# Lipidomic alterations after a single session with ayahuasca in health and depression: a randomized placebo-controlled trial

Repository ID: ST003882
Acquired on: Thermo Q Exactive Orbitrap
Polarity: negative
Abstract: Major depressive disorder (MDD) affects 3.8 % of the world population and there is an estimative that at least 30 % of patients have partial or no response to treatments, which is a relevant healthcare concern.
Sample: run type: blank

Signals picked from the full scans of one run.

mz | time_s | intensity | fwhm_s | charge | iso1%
371.171 | 810 | 2.0e5 | 11 | - | -
275.150 | 810 | 2.0e5 | 17 | - | -
255.124 | 810 | 1.9e5 | 7 | - | -
429.213 | 810 | 1.6e5 | 12 | - | -
936.979 | 810 | 1.5e5 | 5 | - | -
520.997 | 810 | 1.4e5 | 9 | - | -
601.005 | 811 | 2.7e5 | 7 | - | -
433.208 | 811 | 2.1e5 | 12 | - | -
317.197 | 811 | 1.8e5 | 13 | - | -
820.962 | 811 | 1.7e5 | 8 | - | -
245.103 | 811 | 1.7e5 | 15 | - | -
363.008 | 812 | 2.8e5 | 15 | - | -
536.271 | 812 | 2.4e5 | 9 | - | -
477.271 | 812 | 1.4e5 | 10 | - | -
467.205 | 812 | 2.8e5 | 10 | - | -
415.234 | 812 | 2.5e5 | 19 | - | -
375.202 | 812 | 2.5e5 | 7 | - | -
475.255 | 812 | 2.4e5 | 12 | - | -
451.211 | 812 | 2.4e5 | 11 | - | -
445.244 | 812 | 2.3e5 | 14 | - | -
417.250 | 812 | 1.9e5 | 5 | - | -
117.056 | 812 | 1.9e5 | 21 | - | -
522.256 | 812 | 1.8e5 | 5 | - | -
333.156 | 812 | 1.7e5 | 16 | - | -
495.237 | 812 | 1.6e5 | 7 | - | -
340.203 | 812 | 1.6e5 | 10 | - | -
419.229 | 812 | 1.5e5 | 5 | - | -
333.192 | 812 | 1.5e5 | 11 | - | -
567.293 | 812 | 1.4e5 | 7 | - | -
401.181 | 812 | 1.2e5 | 4 | - | -
301.129 | 812 | 1.2e5 | 4 | - | -
552.266 | 813 | 2.2e5 | 5 | - | -
343.176 | 813 | 2.1e5 | 12 | - | -
437.195 | 813 | 1.7e5 | 12 | - | -
757.998 | 813 | 1.5e5 | 9 | - | -
163.040 | 813 | 1.0e5 | 5 | - | -
243.160 | 814 | 1.9e5 | 11 | - | -
345.191 | 814 | 1.5e5 | 7 | - | -
200.949 | 814 | 1.5e5 | 4 | - | -
473.275 | 815 | 2.5e5 | 13 | - | -
473.239 | 815 | 1.6e5 | 7 | - | -
375.239 | 815 | 1.5e5 | 9 | - | -
538.251 | 815 | 1.5e5 | 6 | - | -
442.193 | 815 | 1.3e5 | 5 | - | -
171.066 | 815 | 1.2e5 | 7 | - | -
403.234 | 815 | 1.5e5 | 7 | - | -
301.202 | 815 | 1.0e5 | 7 | - | -
217.076 | 816 | 1.8e5 | 9 | - | -
171.020 | 816 | 1.8e5 | 23 | - | -
683.594 | 816 | 1.8e5 | 7 | - | -
429.249 | 816 | 1.6e5 | 8 | - | -
461.275 | 816 | 1.4e5 | 9 | - | -
212.129 | 816 | 1.4e5 | 18 | - | -
491.247 | 816 | 1.3e5 | 9 | - | -
670.574 | 817 | 3.6e5 | 12 | - | -
751.568 | 817 | 3.1e5 | 6 | - | -
125.900 | 817 | 2.1e5 | 7 | - | -
216.982 | 817 | 1.8e5 | 11 | - | -
327.181 | 817 | 1.7e5 | 7 | - | -
481.220 | 817 | 1.6e5 | 7 | - | -
405.213 | 817 | 1.4e5 | 7 | - | -
780.589 | 817 | 1.3e5 | 6 | - | -
146.025 | 817 | 1.1e5 | 3 | - | -
203.093 | 817 | 9.1e4 | 4 | - | -
344.039 | 818 | 3.1e5 | 17 | - | -
361.187 | 818 | 1.6e5 | 12 | - | -
235.007 | 818 | 1.3e5 | 4 | - | -
471.260 | 818 | 1.3e5 | 4 | - | -
289.130 | 818 | 1.1e5 | 4 | - | -
139.076 | 818 | 9.5e4 | 15 | - | -
129.976 | 818 | 8.4e4 | 3 | - | -
264.946 | 818 | 3.4e5 | 22 | - | -
359.207 | 818 | 1.6e5 | 10 | - | -
457.244 | 819 | 1.3e5 | 8 | - | -
517.301 | 819 | 1.1e5 | 6 | - | -
127.997 | 820 | 1.6e5 | 12 | - | -
419.228 | 820 | 1.3e5 | 4 | - | -
213.113 | 820 | 9.9e4 | 16 | - | -
127.076 | 820 | 8.8e4 | 16 | - | -
127.897 | 821 | 1.9e5 | 5 | - | -
216.970 | 821 | 1.2e5 | 10 | - | -
141.061 | 821 | 1.8e5 | 12 | - | -
189.007 | 821 | 1.3e5 | 7 | - | -
123.056 | 821 | 1.0e5 | 6 | - | -
229.181 | 821 | 9.9e4 | 13 | - | -
400.999 | 821 | 8.1e4 | 4 | - | -
125.900 | 822 | 2.6e5 | 5 | - | -
141.012 | 822 | 2.6e5 | 9 | - | -
118.041 | 822 | 1.5e5 | 6 | - | -
785.007 | 822 | 1.5e5 | 4 | - | -
217.049 | 822 | 9.3e4 | 5 | - | -
136.863 | 823 | 3.6e5 | 13 | - | -
171.027 | 823 | 1.8e5 | 7 | - | -
367.028 | 823 | 1.4e5 | 3 | - | -
359.084 | 823 | 1.2e5 | 7 | - | -
223.028 | 823 | 7.7e4 | 7 | - | -
153.056 | 823 | 7.6e4 | 7 | - | -
467.287 | 824 | 8.8e4 | 5 | - | -
213.016 | 824 | 8.5e4 | 3 | - | -
197.118 | 824 | 6.8e4 | 10 | - | -
